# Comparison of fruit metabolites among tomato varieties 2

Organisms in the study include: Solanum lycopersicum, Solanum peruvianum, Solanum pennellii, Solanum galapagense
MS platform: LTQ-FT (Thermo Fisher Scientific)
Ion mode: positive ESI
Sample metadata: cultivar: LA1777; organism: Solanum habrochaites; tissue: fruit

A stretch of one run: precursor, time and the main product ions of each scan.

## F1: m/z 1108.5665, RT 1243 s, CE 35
Peak|m/z|Abundance
1|1090.437|0.08
2|1048.414|1.00
3|1030.381|0.09
4|1001.290|0.03
5|976.417|0.01
6|430.302|0.02
7|412.376|0.02

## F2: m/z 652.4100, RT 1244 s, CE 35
Peak|m/z|Abundance
1|634.346|0.08
2|592.398|1.00
3|574.408|0.10
4|545.335|0.06
5|435.289|0.01

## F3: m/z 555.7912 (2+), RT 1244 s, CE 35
Peak|m/z|Abundance
1|636.441|0.34
2|539.256|0.16
3|538.242|1.00
4|537.178|0.37
5|512.428|0.07
6|511.189|0.09
7|509.285|0.37
8|493.966|0.07
9|473.947|0.23
10|394.255|0.09
11|392.846|0.30
12|375.068|0.12
13|363.086|0.13
14|311.291|0.12

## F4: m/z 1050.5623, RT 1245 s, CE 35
Peak|m/z|Abundance
1|1032.500|1.00
2|1014.471|0.13
3|918.424|0.03
4|900.506|0.04
5|756.421|0.02
6|594.407|0.02
7|576.470|0.06
8|558.434|0.02
9|432.390|0.04
10|414.383|0.08
11|396.460|0.02

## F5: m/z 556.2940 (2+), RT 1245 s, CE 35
Peak|m/z|Abundance
1|797.029|0.10
2|690.502|0.11
3|637.471|0.11
4|636.568|0.12
5|548.169|0.19
6|540.239|0.40
7|539.209|0.52
8|538.316|1.00
9|512.067|0.13
10|510.078|0.11
11|494.431|0.11
12|452.355|0.10
13|374.001|0.16
14|364.174|0.11

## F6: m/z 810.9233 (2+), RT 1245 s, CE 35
Peak|m/z|Abundance
1|1221.585|0.12
2|1165.535|0.14
3|1164.501|0.28
4|1065.401|0.12
5|793.796|0.08
6|793.068|0.13
7|788.073|0.30
8|737.074|0.89
9|736.304|1.00
10|727.676|0.09
11|722.651|0.25
12|680.432|0.45
13|679.795|0.53
14|666.037|0.22

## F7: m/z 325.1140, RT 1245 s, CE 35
Peak|m/z|Abundance
1|307.068|0.07
2|297.333|0.02
3|293.130|0.04
4|288.868|0.17
5|270.958|0.20
6|269.261|0.41
7|268.168|1.00
8|252.850|0.03
9|212.102|0.04
10|162.970|0.50
11|145.044|0.24
12|127.084|0.12
13|109.101|0.03
14|97.034|0.03

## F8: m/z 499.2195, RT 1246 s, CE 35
Peak|m/z|Abundance
1|481.212|0.13
2|467.312|0.03
3|463.274|0.06
4|455.329|0.03
5|453.249|0.03
6|428.303|0.03
7|417.946|0.05
8|367.272|0.04
9|307.160|1.00
10|305.237|0.03
11|253.158|0.03
12|251.268|0.05
13|233.281|0.05
14|162.983|0.04

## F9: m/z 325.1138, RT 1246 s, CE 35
Peak|m/z|Abundance
1|307.116|0.08
2|297.135|0.02
3|293.193|0.04
4|288.952|0.12
5|281.973|0.03
6|271.016|0.19
7|269.288|0.37
8|268.197|1.00
9|212.214|0.03
10|162.962|0.35
11|145.129|0.16
12|126.944|0.06
13|109.081|0.03
14|97.101|0.03

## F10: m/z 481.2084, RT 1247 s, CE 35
Peak|m/z|Abundance
1|463.122|1.00
2|445.113|0.08
3|437.169|0.01
4|435.241|0.05
5|427.174|0.01
6|417.117|0.03
7|401.258|0.02
8|395.278|0.02
9|377.189|0.03
10|359.245|0.10
11|341.235|0.03
12|323.212|0.02

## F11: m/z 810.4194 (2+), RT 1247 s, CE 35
Peak|m/z|Abundance
1|1221.515|0.06
2|1165.521|0.11
3|1164.483|0.17
4|1066.511|0.05
5|1065.448|0.07
6|994.379|0.04
7|793.007|0.07
8|788.069|0.19
9|737.464|0.07
10|736.567|1.00
11|722.581|0.13
12|680.970|0.05
13|680.050|0.43
14|666.047|0.10

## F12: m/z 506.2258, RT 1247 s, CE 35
Peak|m/z|Abundance
1|490.147|0.05
2|489.303|0.03
3|488.171|0.04
4|434.297|0.02
5|428.397|0.02
6|389.827|0.02
7|342.121|0.09
8|325.091|1.00
9|324.372|0.18
10|306.986|0.03
11|289.072|0.09
12|270.900|0.14
13|241.059|0.04
14|163.112|0.16

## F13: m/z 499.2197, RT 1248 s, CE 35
Peak|m/z|Abundance
1|483.226|0.15
2|482.148|0.15
3|481.225|1.00
4|462.522|0.32
5|454.325|0.27
6|453.242|0.31
7|435.131|0.11
8|432.828|0.16
9|421.286|0.12
10|399.055|0.21
11|337.091|0.15
12|307.140|0.95
13|249.187|0.14
14|223.062|0.16

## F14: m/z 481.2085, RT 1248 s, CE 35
Peak|m/z|Abundance
1|463.155|1.00
2|445.209|0.08
3|437.212|0.02
4|435.179|0.05
5|427.081|0.01
6|419.024|0.01
7|417.252|0.03
8|401.272|0.01
9|395.163|0.02
10|377.187|0.03
11|359.185|0.09
12|341.284|0.03
13|323.222|0.02
14|313.288|0.01

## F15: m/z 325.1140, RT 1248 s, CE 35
Peak|m/z|Abundance
1|316.150|0.04
2|310.143|0.02
3|307.061|0.23
4|297.223|0.02
5|293.147|0.16
6|289.151|0.07
7|282.168|0.05
8|271.033|0.12
9|269.231|0.95
10|268.192|1.00
11|212.219|0.03
12|162.952|0.31
13|145.142|0.14
14|127.021|0.08

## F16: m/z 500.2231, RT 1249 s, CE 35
Peak|m/z|Abundance
1|492.018|0.32
2|483.503|1.00
3|482.447|0.78
4|481.844|0.43
5|470.470|0.35
6|467.120|0.36
7|436.431|0.24
8|435.423|0.62
9|412.117|0.23
10|308.238|0.60
11|306.345|0.44
12|260.174|0.30
13|259.243|0.27
14|222.097|0.23

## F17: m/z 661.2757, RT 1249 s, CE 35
Peak|m/z|Abundance
1|644.444|0.17
2|643.261|0.88
3|625.228|0.19
4|620.292|0.16
5|609.457|0.15
6|601.305|0.21
7|579.597|0.19
8|533.971|0.16
9|499.328|1.00
10|498.168|0.18
11|480.392|0.31
12|420.146|0.20
13|413.166|0.23
14|336.991|0.20

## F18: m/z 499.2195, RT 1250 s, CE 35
Peak|m/z|Abundance
1|491.548|0.36
2|490.896|0.44
3|482.334|0.39
4|481.311|1.00
5|462.682|0.35
6|453.192|0.95
7|423.978|0.45
8|411.325|0.63
9|405.115|0.32
10|337.293|0.58
11|308.304|0.28
12|307.199|0.60
13|259.123|0.31
14|233.142|0.66

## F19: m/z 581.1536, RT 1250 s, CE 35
Peak|m/z|Abundance
1|449.006|0.16
2|431.128|0.02
3|419.005|0.05
4|329.122|0.01
5|287.099|1.00

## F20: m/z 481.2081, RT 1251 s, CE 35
Peak|m/z|Abundance
1|463.137|1.00
2|445.204|0.09
3|437.163|0.01
4|435.201|0.04
5|427.247|0.02
6|417.164|0.03
7|401.218|0.01
8|395.215|0.02
9|377.118|0.03
10|359.144|0.10
11|341.149|0.03
12|323.200|0.03
13|313.278|0.01

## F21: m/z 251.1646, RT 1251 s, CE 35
Peak|m/z|Abundance
1|234.020|0.01
2|232.927|1.00
3|223.047|0.01
4|215.104|0.36
5|205.171|0.04
6|197.183|0.02
7|195.076|0.01
8|191.169|0.01
9|175.225|0.03
10|159.198|0.22
11|157.167|0.15
12|141.188|0.09
13|135.106|0.02
14|117.154|0.03

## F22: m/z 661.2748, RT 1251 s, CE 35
Peak|m/z|Abundance
1|643.228|1.00
2|639.498|0.15
3|635.622|0.15
4|629.221|0.40
5|616.338|0.15
6|590.261|0.14
7|564.763|0.39
8|528.301|0.18
9|498.992|0.43
10|481.068|0.16
11|479.313|0.25
12|413.294|0.24
13|348.055|0.15
14|337.262|0.15

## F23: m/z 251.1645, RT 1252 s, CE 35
Peak|m/z|Abundance
1|232.890|1.00
2|223.186|0.01
3|215.165|0.30
4|209.175|0.01
5|204.997|0.02
6|197.215|0.02
7|175.035|0.02
8|157.143|0.14
9|141.081|0.06
10|130.056|0.01
11|117.071|0.02

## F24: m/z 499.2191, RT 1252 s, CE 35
Peak|m/z|Abundance
1|481.942|0.19
2|481.058|1.00
3|461.318|0.17
4|453.171|1.00
5|435.080|0.15
6|417.798|0.14
7|389.230|0.13
8|366.045|0.11
9|363.024|0.13
10|307.034|0.43
11|264.837|0.14
12|259.160|0.11
13|233.131|0.19
14|163.139|0.16

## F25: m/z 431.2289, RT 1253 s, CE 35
Peak|m/z|Abundance
1|421.912|0.13
2|414.137|0.16
3|413.200|0.38
4|395.201|0.25
5|382.970|0.11
6|364.657|0.50
7|359.253|0.40
8|353.260|0.17
9|351.212|0.19
10|330.129|0.12
11|269.173|1.00
12|268.009|0.90
13|251.144|0.42
14|249.967|0.27

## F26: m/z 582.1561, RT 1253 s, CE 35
Peak|m/z|Abundance
1|565.377|0.44
2|564.241|1.00
3|538.386|0.22
4|520.390|0.15
5|495.881|0.08
6|494.227|0.29
7|493.473|0.12
8|485.169|0.09
9|450.205|0.46
10|449.280|0.12
11|440.209|0.24
12|419.972|0.16
13|288.059|0.69
14|287.191|0.85

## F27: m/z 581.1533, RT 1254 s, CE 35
Peak|m/z|Abundance
1|563.234|0.02
2|448.963|0.16
3|431.113|0.02
4|419.018|0.05
5|329.113|0.01
6|287.111|1.00

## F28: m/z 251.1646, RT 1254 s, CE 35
Peak|m/z|Abundance
1|232.954|1.00
2|215.142|0.35
3|205.172|0.04
4|193.001|0.01
5|187.166|0.03
6|174.947|0.04
7|157.132|0.16
8|141.167|0.07
9|135.118|0.01
10|130.132|0.02
11|117.107|0.03

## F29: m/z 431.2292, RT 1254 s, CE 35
Peak|m/z|Abundance
1|421.677|0.07
2|418.149|0.06
3|414.334|0.06
4|413.170|0.41
5|376.348|0.15
6|359.205|0.11
7|353.331|0.12
8|345.135|0.09
9|297.076|0.08
10|269.184|1.00
11|268.181|0.72
12|258.125|0.08
13|251.169|0.47
14|189.242|0.08

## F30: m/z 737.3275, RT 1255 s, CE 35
Peak|m/z|Abundance
1|721.140|0.20
2|720.220|0.32
3|719.416|0.72
4|718.739|0.22
5|705.472|0.33
6|701.045|0.24
7|680.779|0.16
8|574.732|0.26
9|545.330|0.23
10|472.395|1.00
11|471.525|0.33
12|455.093|0.24
13|412.452|0.35
14|310.088|0.19

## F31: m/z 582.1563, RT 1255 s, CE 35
Peak|m/z|Abundance
1|565.348|0.25
2|564.296|0.90
3|551.844|0.09
4|546.205|0.11
5|538.335|0.17
6|520.401|0.11
7|494.297|0.30
8|485.310|0.10
9|450.108|0.29
10|449.149|0.14
11|440.419|0.11
12|312.170|0.08
13|288.167|1.00
14|287.098|0.60

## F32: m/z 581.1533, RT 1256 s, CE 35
Peak|m/z|Abundance
1|563.343|0.02
2|562.389|0.02
3|550.973|0.04
4|448.926|0.18
5|431.210|0.02
6|419.034|0.05
7|368.336|0.02
8|367.109|0.01
9|329.117|0.01
10|287.086|1.00

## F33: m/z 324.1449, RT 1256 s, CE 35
Peak|m/z|Abundance
1|306.137|1.00
2|288.240|0.07
3|270.201|0.04
4|268.105|0.19
5|212.183|0.01
6|204.091|0.63
7|186.171|0.02
8|162.076|0.36
9|160.182|0.02
10|144.175|0.08

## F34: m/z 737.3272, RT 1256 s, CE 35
Peak|m/z|Abundance
1|721.197|0.32
2|720.050|0.35
3|719.247|1.00
4|718.532|0.23
5|575.337|0.55
6|544.391|0.23
7|472.289|0.68
8|471.345|0.29
9|413.335|0.51
10|412.324|0.99
11|394.833|0.33
12|394.110|0.41
13|367.095|0.55
14|253.213|0.87

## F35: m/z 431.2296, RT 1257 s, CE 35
Peak|m/z|Abundance
1|421.664|0.23
2|414.143|0.23
3|413.153|0.78
4|333.090|0.09
5|314.785|0.11
6|312.924|0.11
7|311.204|0.23
8|306.779|0.19
9|273.173|0.32
10|269.251|1.00
11|267.908|0.17
12|256.802|0.14
13|211.958|0.22
14|124.125|0.18

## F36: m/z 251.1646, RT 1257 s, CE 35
Peak|m/z|Abundance
1|233.023|1.00
2|215.187|0.18
3|209.142|0.02
4|204.999|0.09
5|193.220|0.02
6|189.183|0.03
7|187.140|0.05
8|175.093|0.05
9|173.169|0.03
10|159.125|0.09
11|157.104|0.06
12|141.178|0.05
13|129.962|0.07
14|117.116|0.07

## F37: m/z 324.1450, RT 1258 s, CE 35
Peak|m/z|Abundance
1|306.113|1.00
2|288.161|0.09
3|270.142|0.05
4|268.225|0.16
5|204.137|0.66
6|186.206|0.02
7|162.191|0.40
8|160.205|0.03
9|144.168|0.08

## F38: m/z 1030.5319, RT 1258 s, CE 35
Peak|m/z|Abundance
1|1012.322|0.02
2|898.559|0.06
3|868.384|0.03
4|736.378|0.06
5|574.414|0.34
6|556.505|0.05
7|433.111|0.04
8|415.215|0.03
9|412.418|1.00
10|394.363|0.52
11|385.098|0.01
12|376.308|0.02
13|366.386|0.07
14|349.382|0.02

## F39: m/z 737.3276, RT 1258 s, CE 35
Peak|m/z|Abundance
1|719.288|0.14
2|718.232|0.03
3|575.423|0.08
4|574.356|0.17
5|472.365|0.04
6|433.188|0.03
7|413.325|0.27
8|412.375|1.00
9|395.449|0.16
10|394.349|0.62
11|366.383|0.07
12|271.155|0.20
13|254.272|0.13
14|253.135|0.65

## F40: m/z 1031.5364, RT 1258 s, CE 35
Peak|m/z|Abundance
1|899.460|0.13
2|898.515|0.06
3|737.372|0.18
4|575.508|0.39
5|574.570|0.22
6|557.455|0.05
7|556.340|0.03
8|413.421|1.00
9|412.390|0.92
10|395.251|0.43
11|394.256|0.35
12|384.324|0.04
13|377.395|0.03
14|366.322|0.07

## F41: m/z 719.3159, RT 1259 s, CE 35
Peak|m/z|Abundance
1|702.320|0.96
2|701.328|1.00
3|700.285|0.58
4|687.432|0.80
5|651.458|0.12
6|647.844|0.12
7|620.330|0.12
8|557.290|0.63
9|553.394|0.10
10|541.496|0.13
11|527.530|0.25
12|523.209|0.13
13|395.137|0.26
14|377.195|0.12

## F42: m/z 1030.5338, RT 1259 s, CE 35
Peak|m/z|Abundance
1|898.455|0.06
2|736.318|0.07
3|574.444|0.37
4|556.525|0.06
5|433.252|0.04
6|412.441|1.00
7|394.304|0.63
8|376.053|0.01
9|366.365|0.02
10|359.050|0.02
11|352.372|0.02

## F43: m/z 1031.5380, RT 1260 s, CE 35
Peak|m/z|Abundance
1|900.275|0.04
2|899.321|0.10
3|869.454|0.04
4|737.283|0.06
5|575.386|0.37
6|574.346|0.21
7|557.593|0.05
8|434.365|0.05
9|413.328|0.86
10|412.310|1.00
11|395.354|0.75
12|394.342|0.56
13|367.313|0.10
14|366.305|0.04

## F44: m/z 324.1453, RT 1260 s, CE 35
Peak|m/z|Abundance
1|306.235|1.00
2|288.097|0.06
3|270.192|0.04
4|268.164|0.28
5|204.083|0.60
6|186.216|0.03
7|162.186|0.35
8|160.183|0.03
9|144.127|0.06

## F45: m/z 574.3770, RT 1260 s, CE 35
Peak|m/z|Abundance
1|433.289|0.07
2|412.414|0.91
3|394.329|0.76
4|366.265|0.12
5|271.212|0.34
6|255.054|0.04
7|253.203|1.00
8|251.281|0.02
9|225.271|0.04
10|211.214|0.06
11|185.233|0.02
12|183.124|0.04
13|173.224|0.03
14|171.209|0.04

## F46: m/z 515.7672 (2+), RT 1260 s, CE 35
Peak|m/z|Abundance
1|645.235|0.20
2|497.239|1.00
3|482.117|0.38
4|479.494|0.55
5|469.152|0.31
6|419.353|0.27
7|410.260|0.33
8|353.167|0.97
9|335.233|0.62
10|328.993|0.22
11|323.235|0.26
12|279.331|0.54
13|219.209|0.20
14|215.451|0.19

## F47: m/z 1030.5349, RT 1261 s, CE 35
Peak|m/z|Abundance
1|898.512|0.02
2|868.518|0.02
3|736.498|0.05
4|706.301|0.02
5|574.335|0.40
6|556.309|0.05
7|433.355|0.02
8|413.263|0.02
9|412.328|1.00
10|410.290|0.03
11|394.321|0.61
12|384.442|0.04
13|376.178|0.02
14|366.436|0.09

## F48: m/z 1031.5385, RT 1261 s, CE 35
Peak|m/z|Abundance
1|899.321|0.07
2|737.450|0.08
3|575.439|0.28
4|574.380|0.19
5|557.236|0.05
6|434.251|0.08
7|413.440|1.00
8|412.360|0.82
9|395.349|0.43
10|394.404|0.48
11|377.298|0.06
12|376.361|0.04
13|367.331|0.06
14|366.043|0.05

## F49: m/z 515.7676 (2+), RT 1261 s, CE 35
Peak|m/z|Abundance
1|506.771|0.20
2|497.211|1.00
3|471.260|0.21
4|469.153|0.63
5|465.631|0.20
6|441.852|0.36
7|424.219|0.30
8|377.244|0.22
9|353.173|0.67
10|335.239|0.46
11|323.196|0.21
12|322.051|0.35
13|279.062|0.25
14|225.170|0.22

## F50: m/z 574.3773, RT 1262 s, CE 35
Peak|m/z|Abundance
1|433.306|0.10
2|412.392|0.94
3|394.339|0.79
4|376.328|0.05
5|366.374|0.12
6|314.325|0.03
7|274.247|0.02
8|271.252|0.40
9|255.107|0.03
10|253.171|1.00
11|251.245|0.02
12|225.252|0.05
13|211.217|0.06
14|182.815|0.03

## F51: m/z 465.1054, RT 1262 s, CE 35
Peak|m/z|Abundance
1|303.069|1.00

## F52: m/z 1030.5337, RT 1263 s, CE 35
Peak|m/z|Abundance
1|1011.991|0.01
2|898.486|0.06
3|736.240|0.06
4|598.198|0.01
5|574.344|0.36
6|556.492|0.02
7|433.106|0.07
8|412.364|1.00
9|394.442|0.60
10|384.326|0.03
11|379.095|0.02

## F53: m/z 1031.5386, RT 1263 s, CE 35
Peak|m/z|Abundance
1|899.408|0.06
2|737.430|0.07
3|575.413|0.33
4|574.297|0.22
5|557.353|0.04
6|434.102|0.03
7|413.426|1.00
8|412.415|0.68
9|395.421|0.42
10|394.389|0.38
11|385.446|0.04
12|377.449|0.03
13|367.430|0.06
14|366.345|0.05

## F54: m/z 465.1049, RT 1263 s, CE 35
Peak|m/z|Abundance
1|303.124|1.00

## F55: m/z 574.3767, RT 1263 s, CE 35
Peak|m/z|Abundance
1|433.295|0.13
2|412.402|0.91
3|394.362|0.66
4|384.397|0.03
5|271.233|0.34
6|255.231|0.02
7|253.229|1.00
8|251.307|0.03
9|225.214|0.04
10|211.153|0.04
11|197.167|0.07
12|185.190|0.03
13|183.218|0.03
14|171.177|0.04

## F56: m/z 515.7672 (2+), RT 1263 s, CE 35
Peak|m/z|Abundance
1|506.770|0.83
2|500.079|0.31
3|496.937|1.00
4|494.190|0.56
5|471.280|0.40
6|433.602|0.54
7|425.075|0.43
8|419.576|0.62
9|417.975|0.44
10|414.243|0.33
11|353.167|0.62
12|323.244|0.66
13|321.190|0.35
14|178.897|0.40

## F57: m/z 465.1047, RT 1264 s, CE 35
Peak|m/z|Abundance
1|303.081|1.00

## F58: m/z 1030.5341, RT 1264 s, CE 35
Peak|m/z|Abundance
1|898.546|0.10
2|868.271|0.04
3|736.328|0.07
4|574.377|0.37
5|556.629|0.01
6|433.175|0.07
7|415.031|0.01
8|412.449|1.00
9|396.972|0.01
10|394.372|0.60
11|377.202|0.03
12|376.369|0.03
13|366.156|0.06
14|352.394|0.02

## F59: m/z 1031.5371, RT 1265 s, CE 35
Peak|m/z|Abundance
1|900.466|0.10
2|899.459|0.09
3|870.540|0.04
4|737.670|0.15
5|575.413|0.25
6|574.388|0.28
7|434.148|0.05
8|433.419|0.06
9|413.370|0.99
10|412.399|1.00
11|411.798|0.07
12|395.288|0.44
13|394.336|0.56
14|367.148|0.09

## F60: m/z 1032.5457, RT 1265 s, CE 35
Peak|m/z|Abundance
1|1014.481|0.02
2|900.583|0.19
3|899.882|0.03
4|738.535|0.07
5|737.728|0.03
6|690.542|0.02
7|576.352|0.41
8|558.613|0.05
9|435.260|0.06
10|414.315|1.00
11|413.338|0.06
12|412.380|0.04
13|395.707|0.08
14|394.301|0.07

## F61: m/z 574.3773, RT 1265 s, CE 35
Peak|m/z|Abundance
1|433.320|0.10
2|412.340|0.94
3|394.403|0.72
4|376.406|0.03
5|366.391|0.11
6|314.279|0.03
7|271.214|0.40
8|253.213|1.00
9|225.243|0.04
10|213.269|0.02
11|211.173|0.03
12|197.116|0.07
13|183.225|0.04
14|171.101|0.04

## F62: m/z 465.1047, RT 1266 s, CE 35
Peak|m/z|Abundance
1|303.120|1.00

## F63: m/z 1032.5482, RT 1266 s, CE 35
Peak|m/z|Abundance
1|1014.649|0.02
2|900.497|0.17
3|870.431|0.04
4|738.585|0.06
5|737.670|0.01
6|597.016|0.01
7|576.513|0.31
8|575.868|0.03
9|435.036|0.04
10|414.389|1.00
11|412.290|0.03
12|396.414|0.30
13|395.433|0.02
14|378.449|0.02

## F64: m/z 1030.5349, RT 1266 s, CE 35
Peak|m/z|Abundance
1|1012.552|0.03
2|898.624|0.03
3|736.517|0.03
4|574.317|0.28
5|556.646|0.03
6|526.244|0.01
7|433.285|0.02
8|412.307|1.00
9|394.403|0.55
10|384.299|0.03
11|377.427|0.01
12|376.421|0.03
13|366.432|0.04
14|333.187|0.01

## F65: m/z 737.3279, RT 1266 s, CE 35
Peak|m/z|Abundance
1|723.105|0.15
2|720.389|0.89
3|719.381|1.00
4|693.404|0.51
5|680.949|0.14
6|680.080|0.28
7|576.659|0.15
8|576.002|0.23
9|413.429|0.21
10|412.418|0.69
11|395.407|0.24
12|394.276|0.33
13|254.303|0.33
14|253.270|0.47

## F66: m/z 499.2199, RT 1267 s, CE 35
Peak|m/z|Abundance
1|490.367|0.19
2|481.272|1.00
3|477.542|0.26
4|455.100|0.50
5|440.947|0.21
6|433.439|0.27
7|428.270|0.17
8|412.417|0.22
9|403.295|0.18
10|350.358|0.19
11|337.387|0.27
12|336.724|0.19
13|289.092|0.25
14|274.287|0.22

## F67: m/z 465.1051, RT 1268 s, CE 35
Peak|m/z|Abundance
1|447.154|0.01
2|333.361|0.01
3|332.279|0.05
4|303.051|1.00

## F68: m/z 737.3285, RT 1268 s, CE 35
Peak|m/z|Abundance
1|723.649|0.17
2|720.463|1.00
3|719.238|0.97
4|705.333|0.19
5|693.302|0.28
6|576.616|0.43
7|574.372|0.20
8|557.263|0.15
9|504.761|0.18
10|413.467|0.19
11|412.386|0.36
12|395.428|0.20
13|271.204|0.13
14|253.156|0.34

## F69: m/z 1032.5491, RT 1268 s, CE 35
Peak|m/z|Abundance
1|1014.531|0.03
2|900.350|0.19
3|870.567|0.04
4|738.448|0.08
5|576.455|0.38
6|435.326|0.03
7|414.355|1.00
8|413.692|0.11
9|412.417|0.03
10|396.413|0.34
11|395.379|0.02
12|386.434|0.02
13|378.370|0.03
14|368.426|0.02

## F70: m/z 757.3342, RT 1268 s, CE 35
Peak|m/z|Abundance
1|748.934|0.05
2|739.517|0.62
3|738.515|1.00
4|725.419|0.12
5|721.538|0.05
6|720.524|0.19
7|644.532|0.08
8|632.183|0.06
9|625.164|0.04
10|595.142|0.10
11|550.500|0.05
12|530.635|0.05
13|508.932|0.06
14|506.680|0.11

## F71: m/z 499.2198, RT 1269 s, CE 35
Peak|m/z|Abundance
1|490.066|0.65
2|481.209|1.00
3|480.546|0.40
4|466.468|0.39
5|454.679|0.35
6|452.815|0.37
7|450.251|0.31
8|433.313|0.72
9|416.270|0.21
10|412.360|0.24
11|411.751|0.46
12|337.155|0.43
13|335.238|0.23
14|307.117|0.19

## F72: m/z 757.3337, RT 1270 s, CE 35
Peak|m/z|Abundance
1|739.499|0.50
2|738.430|1.00
3|721.690|0.13
4|720.542|0.47
5|676.032|0.13
6|632.028|0.05
7|601.156|0.10
8|593.020|0.06
9|515.081|0.05
10|509.218|0.05
11|413.335|0.05
12|388.724|0.06
13|361.375|0.05
14|306.133|0.05

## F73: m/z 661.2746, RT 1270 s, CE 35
Peak|m/z|Abundance
1|652.517|0.23
2|643.357|1.00
3|642.689|0.21
4|629.363|0.17
5|617.275|1.00
6|594.625|0.15
7|566.768|0.14
8|498.962|0.13
9|463.162|0.13
10|457.521|0.16
11|451.143|0.14
12|351.372|0.13
13|323.358|0.14
14|230.785|0.13

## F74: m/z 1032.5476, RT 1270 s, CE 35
Peak|m/z|Abundance
1|1014.406|0.02
2|900.511|0.15
3|870.343|0.02
4|738.551|0.05
5|576.399|0.34
6|435.282|0.03
7|414.387|1.00
8|396.397|0.40
9|386.416|0.01
10|378.314|0.01
11|368.418|0.02

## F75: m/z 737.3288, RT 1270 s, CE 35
Peak|m/z|Abundance
1|720.477|1.00
2|719.229|0.70
3|705.392|0.24
4|701.464|0.11
5|693.241|0.21
6|679.992|0.29
7|666.334|0.19
8|576.422|0.73
9|575.239|0.15
10|563.883|0.10
11|557.114|0.10
12|499.437|0.11
13|413.208|0.24
14|395.369|0.13

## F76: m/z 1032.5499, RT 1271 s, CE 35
Peak|m/z|Abundance
1|900.465|0.16
2|738.446|0.05
3|708.418|0.01
4|576.488|0.37
5|558.380|0.04
6|435.234|0.05
7|414.391|1.00
8|399.391|0.02
9|396.382|0.41
10|386.366|0.02
11|368.444|0.02

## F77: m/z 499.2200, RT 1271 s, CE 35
Peak|m/z|Abundance
1|481.214|1.00
2|460.275|0.27
3|455.223|0.56
4|453.180|0.35
5|413.052|0.28
6|411.754|0.50
7|336.861|0.66
8|335.043|0.42
9|319.225|0.45
10|306.948|0.34
11|305.313|0.28
12|297.146|0.24
13|240.175|0.33
14|231.159|0.53

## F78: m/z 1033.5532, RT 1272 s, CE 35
Peak|m/z|Abundance
1|1015.311|0.02
2|901.395|0.24
3|900.187|0.04
4|871.407|0.03
5|739.476|0.07
6|738.449|0.06
7|577.459|0.54
8|576.389|0.35
9|435.478|0.05
10|415.354|1.00
11|414.394|0.90
12|397.450|0.26
13|396.385|0.29
14|368.425|0.07

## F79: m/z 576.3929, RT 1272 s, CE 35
Peak|m/z|Abundance
1|558.426|0.02
2|548.381|0.02
3|435.282|0.17
4|414.331|0.90
5|396.444|0.58
6|378.386|0.02
7|368.431|0.04
8|325.222|0.01
9|288.284|0.02
10|276.329|0.01
11|273.286|0.16
12|255.236|1.00
13|227.244|0.02
14|173.145|0.03

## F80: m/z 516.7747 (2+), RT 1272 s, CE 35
Peak|m/z|Abundance
1|500.302|0.22
2|499.384|0.42
3|498.184|1.00
4|471.758|0.25
5|444.103|0.10
6|442.320|0.10
7|441.131|0.11
8|411.308|0.23
9|384.999|0.19
10|371.424|0.11
11|366.439|0.14
12|354.308|0.27
13|337.133|0.27
14|324.067|0.20

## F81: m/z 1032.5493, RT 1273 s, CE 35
Peak|m/z|Abundance
1|1014.340|0.02
2|900.461|0.10
3|882.505|0.01
4|738.372|0.05
5|576.445|0.35
6|558.480|0.02
7|531.378|0.01
8|435.207|0.03
9|414.317|1.00
10|396.338|0.33
11|386.317|0.03

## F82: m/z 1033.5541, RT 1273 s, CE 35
Peak|m/z|Abundance
1|901.434|0.26
2|871.473|0.04
3|739.551|0.09
4|577.404|0.44
5|576.497|0.24
6|559.568|0.03
7|456.459|0.03
8|435.344|0.08
9|415.469|1.00
10|414.345|0.77
11|400.448|0.03
12|397.361|0.25
13|396.373|0.26
14|387.448|0.03

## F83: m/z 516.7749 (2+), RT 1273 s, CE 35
Peak|m/z|Abundance
1|507.904|0.66
2|498.377|0.99
3|472.955|1.00
4|471.275|0.64
5|443.378|0.43
6|420.054|0.75
7|396.516|0.37
8|391.267|0.58
9|373.294|0.45
10|354.231|0.53
11|337.110|0.60
12|299.991|0.51
13|177.429|0.41
14|165.033|0.63

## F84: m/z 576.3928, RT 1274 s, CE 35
Peak|m/z|Abundance
1|435.289|0.11
2|414.359|0.78
3|396.365|0.52
4|386.409|0.03
5|368.372|0.03
6|290.302|0.02
7|288.338|0.01
8|273.224|0.14
9|262.187|0.01
10|255.273|1.00
11|253.245|0.01
12|173.113|0.04

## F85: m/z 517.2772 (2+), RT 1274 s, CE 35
Peak|m/z|Abundance
1|592.326|0.49
2|501.828|0.55
3|473.144|0.51
4|471.978|0.22
5|470.377|0.31
6|458.111|0.37
7|456.986|0.36
8|433.915|0.52
9|396.370|0.64
10|378.045|0.24
11|366.355|1.00
12|337.135|0.44
13|305.426|0.30
14|275.235|0.22

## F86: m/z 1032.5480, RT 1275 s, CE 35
Peak|m/z|Abundance
1|1014.580|0.01
2|900.542|0.09
3|870.465|0.03
4|738.081|0.04
5|576.535|0.35
6|575.924|0.10
7|558.414|0.02
8|435.316|0.04
9|417.105|0.03
10|414.411|1.00
11|396.425|0.31
12|381.332|0.02

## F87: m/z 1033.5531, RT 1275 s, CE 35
Peak|m/z|Abundance
1|901.374|0.31
2|900.634|0.07
3|739.400|0.16
4|577.412|0.34
5|576.452|0.28
6|558.120|0.03
7|436.003|0.04
8|434.937|0.03
9|415.315|1.00
10|414.306|0.85
11|397.390|0.34
12|396.350|0.37
13|387.660|0.03
14|369.398|0.05

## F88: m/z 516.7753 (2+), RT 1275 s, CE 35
Peak|m/z|Abundance
1|611.857|1.00
2|499.289|0.79
3|498.441|0.26
4|484.132|0.07
5|473.345|0.12
6|455.305|0.09
7|420.217|0.12
8|411.956|0.27
9|393.209|0.15
10|391.374|0.24
11|355.509|0.10
12|354.290|0.44
13|284.255|0.07
14|190.036|0.05

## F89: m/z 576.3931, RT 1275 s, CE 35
Peak|m/z|Abundance
1|558.486|0.01
2|548.480|0.02
3|435.251|0.13
4|414.314|0.80
5|396.479|0.55
6|368.432|0.03
7|293.355|0.02
8|290.356|0.02
9|273.184|0.16
10|262.265|0.01
11|255.197|1.00
12|227.124|0.02
13|173.191|0.02
14|161.212|0.01

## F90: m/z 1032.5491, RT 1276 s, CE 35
Peak|m/z|Abundance
1|900.677|0.08
2|900.066|0.01
3|870.552|0.01
4|738.479|0.07
5|576.456|0.41
6|558.479|0.02
7|435.330|0.04
8|414.414|1.00
9|396.464|0.36

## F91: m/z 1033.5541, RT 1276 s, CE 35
Peak|m/z|Abundance
1|1015.468|0.03
2|901.590|0.11
3|900.946|0.04
4|739.377|0.04
5|577.535|0.46
6|576.416|0.23
7|559.184|0.02
8|436.356|0.04
9|415.350|1.00
10|414.342|0.88
11|397.379|0.33
12|396.364|0.28
13|387.438|0.03
14|386.475|0.02
